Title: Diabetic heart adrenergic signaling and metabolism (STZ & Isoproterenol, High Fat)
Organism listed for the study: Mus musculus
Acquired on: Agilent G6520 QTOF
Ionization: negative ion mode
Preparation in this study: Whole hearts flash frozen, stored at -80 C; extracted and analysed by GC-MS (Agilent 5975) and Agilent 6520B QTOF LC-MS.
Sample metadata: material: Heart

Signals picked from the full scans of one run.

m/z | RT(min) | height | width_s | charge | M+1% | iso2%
132.905 | 2.36 | 1.5e3 | 12 | - | - | -
691.316 | 2.36 | 1.4e3 | 5 | - | - | -
501.207 | 2.36 | 1.3e3 | 12 | - | - | -
765.345 | 2.36 | 1.3e3 | 8 | - | - | -
705.321 | 2.36 | 1.3e3 | 5 | - | - | -
503.222 | 2.36 | 1.3e3 | 5 | - | - | -
136.892 | 2.37 | 7.3e3 | 21 | - | - | -
519.111 | 2.37 | 6.4e3 | 5 | - | - | -
258.921 | 2.37 | 5.6e3 | 5 | - | - | -
325.035 | 2.37 | 5.3e3 | 3 | - | - | -
842.590 | 2.37 | 4.0e3 | 18 | 1 | 53 | -
521.109 | 2.37 | 3.4e3 | 4 | - | - | -
816.576 | 2.37 | 3.4e3 | 28 | 1 | 62 | -
844.605 | 2.37 | 3.3e3 | 13 | 1 | 51 | -
465.127 | 2.37 | 2.8e3 | 8 | 1 | 44 | -
519.211 | 2.37 | 2.8e3 | 7 | - | - | -
327.032 | 2.37 | 2.7e3 | 5 | - | - | -
870.620 | 2.37 | 2.7e3 | 9 | 1 | 65 | -
92.929 | 2.37 | 2.5e3 | 6 | - | - | -
593.253 | 2.37 | 2.2e3 | 7 | - | - | -
268.801 | 2.37 | 2.0e3 | 6 | - | - | -
535.216 | 2.37 | 2.0e3 | 4 | - | - | -
591.247 | 2.37 | 1.9e3 | 7 | - | - | -
330.920 | 2.37 | 1.6e3 | 5 | - | - | -
674.637 | 2.37 | 1.6e3 | 10 | - | - | -
868.604 | 2.37 | 1.6e3 | 8 | - | - | -
531.225 | 2.37 | 1.5e3 | 8 | - | - | -
665.290 | 2.37 | 1.4e3 | 7 | - | - | -
563.248 | 2.37 | 1.4e3 | 6 | - | - | -
331.268 | 2.39 | 7.2e3 | 6 | 1 | 29 | -
211.080 | 2.39 | 6.7e3 | 8 | 1 | 21 | -
93.035 | 2.39 | 5.3e3 | 7 | - | - | -
271.102 | 2.39 | 3.7e3 | 9 | - | - | -
406.159 | 2.39 | 2.7e3 | 7 | - | - | -
391.289 | 2.41 | 1.1e4 | 5 | 1 | 29 | -
59.015 | 2.41 | 5.4e3 | 8 | - | - | -
289.058 | 2.41 | 3.7e3 | 8 | - | - | -
285.100 | 2.41 | 2.1e3 | 88 | - | - | -
996.011 | 2.44 | 5.5e3 | 21 | 1 | 22 | 7
673.481 | 2.44 | 3.9e3 | 15 | 1 | 49 | -
146.029 | 2.44 | 1.4e3 | 15 | - | - | -
723.498 | 2.46 | 2.2e3 | 11 | 1 | 50 | -
291.083 | 2.46 | 1.9e3 | 8 | - | - | -
116.962 | 2.47 | 1.8e3 | 150 | - | - | -
197.808 | 2.51 | 1.7e3 | 24 | - | - | -
794.949 | 2.56 | 1.3e3 | 18 | - | - | -
248.974 | 2.77 | 1.4e3 | 52 | - | - | -
265.148 | 2.79 | 1.3e3 | 32 | - | - | -
421.227 | 2.99 | 8.8e4 | 9 | 1 | 22 | 8
479.186 | 3.00 | 1.7e3 | 8 | - | - | -
473.282 | 3.00 | 1.5e3 | 7 | - | - | -
351.221 | 3.05 | 2.3e3 | 7 | - | - | -
395.247 | 3.05 | 1.8e3 | 8 | 1 | 28 | -
337.206 | 3.07 | 2.6e3 | 9 | - | - | -
439.275 | 3.07 | 1.5e3 | 9 | 1 | 23 | -
307.195 | 3.09 | 2.7e3 | 8 | 1 | 17 | -
381.232 | 3.09 | 2.1e3 | 8 | 1 | 25 | -
425.258 | 3.09 | 1.5e3 | 10 | - | - | -
367.224 | 3.10 | 2.4e3 | 5 | 1 | 21 | -
411.242 | 3.10 | 1.4e3 | 10 | - | - | -
323.191 | 3.12 | 2.1e3 | 8 | - | - | -
293.180 | 3.14 | 5.0e3 | 8 | 1 | 23 | -
353.202 | 3.15 | 2.1e3 | 8 | 1 | 14 | -
309.176 | 3.17 | 1.7e3 | 7 | 1 | 17 | -
279.164 | 3.19 | 2.6e3 | 8 | - | - | -
377.236 | 3.19 | 1.4e3 | 8 | - | - | -
349.205 | 3.22 | 4.8e3 | 8 | 1 | 25 | -
265.148 | 3.25 | 5.5e3 | 8 | 1 | 23 | 7
247.045 | 3.25 | 2.0e3 | 62 | - | - | -
339.200 | 3.29 | 2.1e3 | 11 | 1 | 36 | -
325.184 | 3.35 | 8.2e3 | 9 | 1 | 26 | 9
312.170 | 3.40 | 1.8e3 | 7 | - | - | -
311.169 | 3.43 | 8.5e3 | 10 | 1 | 21 | 10
208.072 | 3.47 | 1.3e3 | 88 | - | - | -
297.154 | 3.50 | 3.5e3 | 10 | 1 | 20 | -
635.209 | 3.53 | 1.4e3 | 171 | - | - | -
251.096 | 3.85 | 1.7e4 | 10 | 1 | 14 | 6
248.974 | 3.95 | 2.0e3 | 28 | - | - | -
247.044 | 3.97 | 2.0e3 | 58 | - | - | -
197.807 | 3.97 | 1.3e3 | 58 | - | - | -
289.060 | 4.06 | 1.5e3 | 128 | - | - | -
281.249 | 4.11 | 2.9e3 | 13 | - | - | -
285.100 | 4.20 | 2.0e3 | 41 | - | - | -
283.265 | 4.23 | 1.8e5 | 14 | 1 | 20 | 3
269.249 | 4.23 | 6.0e3 | 13 | 1 | 23 | -
325.030 | 4.25 | 1.3e3 | 66 | - | - | -
255.234 | 4.26 | 1.1e5 | 13 | 1 | 17 | 2
297.248 | 4.30 | 2.8e3 | 19 | - | - | -
241.218 | 4.35 | 3.9e3 | 14 | - | - | -
227.202 | 4.45 | 9.4e3 | 12 | 1 | 15 | -
311.296 | 4.60 | 2.0e3 | 21 | - | - | -
271.101 | 4.64 | 1.5e3 | 60 | - | - | -
208.935 | 4.71 | 1.7e3 | 180 | - | - | -
233.001 | 4.76 | 1.5e3 | 121 | - | - | -
199.170 | 4.84 | 5.5e3 | 14 | 1 | 15 | -
136.935 | 4.88 | 1.3e3 | 43 | - | - | -
247.045 | 4.89 | 2.1e3 | 72 | - | - | -
116.963 | 5.19 | 1.6e3 | 57 | - | - | -
197.809 | 5.26 | 1.4e3 | 117 | - | - | -
285.102 | 5.27 | 1.3e3 | 9 | - | - | -
